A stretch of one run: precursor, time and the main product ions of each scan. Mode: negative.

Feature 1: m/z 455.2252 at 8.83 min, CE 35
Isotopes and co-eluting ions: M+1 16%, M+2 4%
- strong [>15%]: 151.0158,181.0262,182.0296
- weak [<15%]: 62.9636,96.9595,136.8938,152.0189,158.8552,200.8053,234.2270,325.1836

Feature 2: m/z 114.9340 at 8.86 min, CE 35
- strong [>15%]: 97.9308,114.9334
- weak [<15%]: 53.2882,55.2780,64.0715,76.6986,78.7943,108.7048

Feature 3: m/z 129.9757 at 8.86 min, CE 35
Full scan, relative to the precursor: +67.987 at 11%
- strong [>15%]: 61.9879,88.0399
- weak [<15%]: 88.8743,97.9307,112.9932

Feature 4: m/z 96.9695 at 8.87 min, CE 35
- strong [>15%]: 78.9586,79.9568

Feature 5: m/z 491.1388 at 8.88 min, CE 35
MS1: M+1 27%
- strong [>15%]: 100.9331,130.9435

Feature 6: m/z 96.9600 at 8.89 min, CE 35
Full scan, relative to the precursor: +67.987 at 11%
- strong [>15%]: 78.9585,79.9568,96.9595
- weak [<15%]: 55.7271,59.3054,59.3154,59.7239,73.1150,74.3256

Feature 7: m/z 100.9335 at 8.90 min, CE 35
- strong [>15%]: 56.6629,59.5612,62.0194,62.4189,62.6455,66.1015,96.5898

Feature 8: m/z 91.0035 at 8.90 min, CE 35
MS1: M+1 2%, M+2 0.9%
- strong [>15%]: 52.4231,61.5763,64.8981,65.1938

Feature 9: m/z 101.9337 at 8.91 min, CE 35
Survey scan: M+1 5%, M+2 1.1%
- strong [>15%]: 51.3021,53.2662,55.3600,58.3151,58.9702,68.3595,75.7603,76.4915,93.2204

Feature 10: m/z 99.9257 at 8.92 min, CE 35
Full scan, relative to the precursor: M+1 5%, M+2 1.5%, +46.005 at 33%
- strong [>15%]: 51.5290,99.9253
- weak [<15%]: 51.3250,53.6711,63.2084,75.0160

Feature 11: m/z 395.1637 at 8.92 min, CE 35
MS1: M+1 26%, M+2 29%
- strong [>15%]: 102.9481,136.1361,146.9378,190.9272,213.8265,231.2535,307.1976,327.1789,339.7730,349.2119

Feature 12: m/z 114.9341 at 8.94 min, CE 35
- strong [>15%]: 97.9308,114.9335
- weak [<15%]: 51.9294,106.0638

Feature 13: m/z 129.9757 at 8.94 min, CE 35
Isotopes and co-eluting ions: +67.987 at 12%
- strong [>15%]: 61.9879
- weak [<15%]: 50.9043,64.0613,72.9416,82.9425,105.9743

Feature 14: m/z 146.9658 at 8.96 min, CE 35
- strong [>15%]: 61.9879,102.9314
- weak [<15%]: 63.9102,89.0604,100.9329,102.9370,126.9885

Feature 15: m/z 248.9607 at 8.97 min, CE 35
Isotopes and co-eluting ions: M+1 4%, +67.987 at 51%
- strong [>15%]: 112.9850
- weak [<15%]: 92.9195,100.9330,103.9743,136.9088

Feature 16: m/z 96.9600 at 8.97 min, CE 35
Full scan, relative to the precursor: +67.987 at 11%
- strong [>15%]: 78.9585,79.9568,96.9595
- weak [<15%]: 74.3229

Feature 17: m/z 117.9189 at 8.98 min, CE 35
- strong [>15%]: 99.9253,100.9254,101.9238,117.9183
- weak [<15%]: 84.0734,101.9292

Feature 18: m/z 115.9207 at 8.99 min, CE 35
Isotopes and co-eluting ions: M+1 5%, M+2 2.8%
- strong [>15%]: 99.9252,115.9201

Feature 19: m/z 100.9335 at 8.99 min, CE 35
- strong [>15%]: 55.0433,100.9329

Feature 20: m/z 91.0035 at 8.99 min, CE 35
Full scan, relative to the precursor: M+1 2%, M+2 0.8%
- strong [>15%]: 66.1202,67.9292,76.8958,83.0712,89.3069

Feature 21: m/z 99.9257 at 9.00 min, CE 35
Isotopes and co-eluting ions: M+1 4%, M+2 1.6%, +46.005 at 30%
- strong [>15%]: 55.8847,99.9252
- weak [<15%]: 55.2449,57.2937,58.1084,61.1354,62.9367,90.9540

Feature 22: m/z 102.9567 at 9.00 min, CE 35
- strong [>15%]: 57.9493,74.8609,79.7817,82.6791,83.3863,98.5063

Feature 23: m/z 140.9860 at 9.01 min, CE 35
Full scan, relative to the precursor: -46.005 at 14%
- strong [>15%]: 124.3110,127.6857

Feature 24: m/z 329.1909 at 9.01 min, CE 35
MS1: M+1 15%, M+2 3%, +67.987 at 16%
- strong [>15%]: 102.9330,146.9226,329.1894
- weak [<15%]: 53.9077,75.0114,86.9493,100.9330,116.9276,126.1347,130.9387,138.1257,139.1114,148.8070,148.8171,148.8244,148.8498,192.9273,288.9683,297.2443

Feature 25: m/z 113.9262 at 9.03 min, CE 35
- strong [>15%]: 97.9307,113.9257
- weak [<15%]: 57.4626,100.7113,103.9703

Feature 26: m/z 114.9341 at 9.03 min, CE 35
- strong [>15%]: 97.9308,114.9334
- weak [<15%]: 85.1081,93.9388

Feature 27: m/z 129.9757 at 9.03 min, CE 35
- strong [>15%]: 61.9879,88.0399
- weak [<15%]: 55.9504,58.9215,69.0193,75.9831

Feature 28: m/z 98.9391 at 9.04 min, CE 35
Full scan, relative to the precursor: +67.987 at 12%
- strong [>15%]: 57.0814,70.0580,72.0876

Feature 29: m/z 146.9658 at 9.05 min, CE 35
- strong [>15%]: 61.9879,102.9313
- weak [<15%]: 53.0068,99.9249,100.9331,102.9372,134.9044

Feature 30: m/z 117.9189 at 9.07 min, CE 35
- strong [>15%]: 99.9252,100.9254,101.9234,117.9185
- weak [<15%]: 92.9210,95.0471,101.9293

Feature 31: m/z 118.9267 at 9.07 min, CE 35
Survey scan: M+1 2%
- strong [>15%]: 64.0572,99.9252,101.9237,101.9294,118.9260
- weak [<15%]: 82.9037,107.8866

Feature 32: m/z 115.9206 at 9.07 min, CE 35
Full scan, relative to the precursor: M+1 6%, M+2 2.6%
- strong [>15%]: 99.9253,115.9201

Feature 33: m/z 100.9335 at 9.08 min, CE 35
- strong [>15%]: 52.5267,58.9909,64.5322,65.3233

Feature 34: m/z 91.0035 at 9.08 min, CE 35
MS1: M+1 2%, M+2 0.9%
- strong [>15%]: 56.6258,59.7993,60.0376,67.0641,77.0393,78.2643,87.2557

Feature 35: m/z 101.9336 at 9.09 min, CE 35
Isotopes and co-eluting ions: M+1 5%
- strong [>15%]: 51.0892,52.0109,56.2603,67.9715,71.2051,81.4067,88.1037,91.6525,97.5074

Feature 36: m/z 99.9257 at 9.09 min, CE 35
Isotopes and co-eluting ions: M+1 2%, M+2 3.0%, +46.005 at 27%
- strong [>15%]: 58.0690,60.0306,99.9251
- weak [<15%]: 83.0603

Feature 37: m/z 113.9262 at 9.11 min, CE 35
- strong [>15%]: 97.9309,113.9256
- weak [<15%]: 52.0447,110.8935

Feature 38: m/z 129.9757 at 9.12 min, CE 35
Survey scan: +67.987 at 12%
- strong [>15%]: 61.9879,88.0399
- weak [<15%]: 59.0514,86.1029,90.0542,97.9305,124.0814

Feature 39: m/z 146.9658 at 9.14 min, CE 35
- strong [>15%]: 61.9879,102.9314
- weak [<15%]: 82.1070,100.9324,122.0944

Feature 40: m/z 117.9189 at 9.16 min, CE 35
- strong [>15%]: 99.9252,100.9254,101.9237,117.9183
- weak [<15%]: 50.9390,60.0490

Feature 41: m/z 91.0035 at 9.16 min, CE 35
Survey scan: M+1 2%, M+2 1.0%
- strong [>15%]: 53.1609,54.9278,62.4300,65.6191,67.2510,71.4094,80.3512,87.8374

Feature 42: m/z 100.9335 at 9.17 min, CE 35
- strong [>15%]: 51.4479,55.4321,56.4913,65.9172,67.2596,69.2793,71.4515,74.6376,78.5220,80.4541,83.2148,85.4559,100.9331

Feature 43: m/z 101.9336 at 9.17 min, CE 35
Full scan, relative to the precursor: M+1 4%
- strong [>15%]: 53.7946,62.0315,67.6163,74.5389,86.6294,88.0480,88.1773,90.8350

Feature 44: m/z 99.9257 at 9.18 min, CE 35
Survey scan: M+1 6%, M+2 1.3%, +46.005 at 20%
- strong [>15%]: 99.9252
- weak [<15%]: 50.8696,62.1031,96.9731,97.0589

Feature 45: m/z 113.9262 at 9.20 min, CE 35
- strong [>15%]: 97.9308,113.9257
- weak [<15%]: 53.2831,58.3263,102.4291,105.8548,111.5662

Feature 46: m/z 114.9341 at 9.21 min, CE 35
- strong [>15%]: 97.9308,114.9334
- weak [<15%]: 55.3632,61.7271,68.6885,101.3169,103.7613

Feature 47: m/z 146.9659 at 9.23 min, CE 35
- strong [>15%]: 61.9879,102.9315
- weak [<15%]: 99.9252,100.9246,100.9329,102.9372,119.0138,126.9496,143.0460

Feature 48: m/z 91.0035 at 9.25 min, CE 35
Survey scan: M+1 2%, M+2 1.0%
- strong [>15%]: 55.1022,63.2626,70.6577,79.1961,80.0955,83.1046,88.5643

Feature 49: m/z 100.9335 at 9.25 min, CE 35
- strong [>15%]: 54.1455,72.2289,72.7157,98.2535,100.9330

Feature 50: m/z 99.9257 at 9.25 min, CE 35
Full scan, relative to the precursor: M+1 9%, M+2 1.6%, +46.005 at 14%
- strong [>15%]: 99.9253
- weak [<15%]: 58.2245,60.1395

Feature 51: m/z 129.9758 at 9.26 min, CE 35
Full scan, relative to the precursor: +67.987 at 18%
- strong [>15%]: 61.9879
- weak [<15%]: 59.9530,88.0397,97.9307

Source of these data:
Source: Homo sapiens
Mass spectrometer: Thermo Fusion Tribrid Orbitrap
Preparation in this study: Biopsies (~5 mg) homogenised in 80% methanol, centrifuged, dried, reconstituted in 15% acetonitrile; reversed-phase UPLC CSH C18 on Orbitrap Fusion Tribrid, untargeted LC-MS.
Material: colon biopsy
Treatment: after FMT-AID
Clinical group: ulcerative colitis
Sample: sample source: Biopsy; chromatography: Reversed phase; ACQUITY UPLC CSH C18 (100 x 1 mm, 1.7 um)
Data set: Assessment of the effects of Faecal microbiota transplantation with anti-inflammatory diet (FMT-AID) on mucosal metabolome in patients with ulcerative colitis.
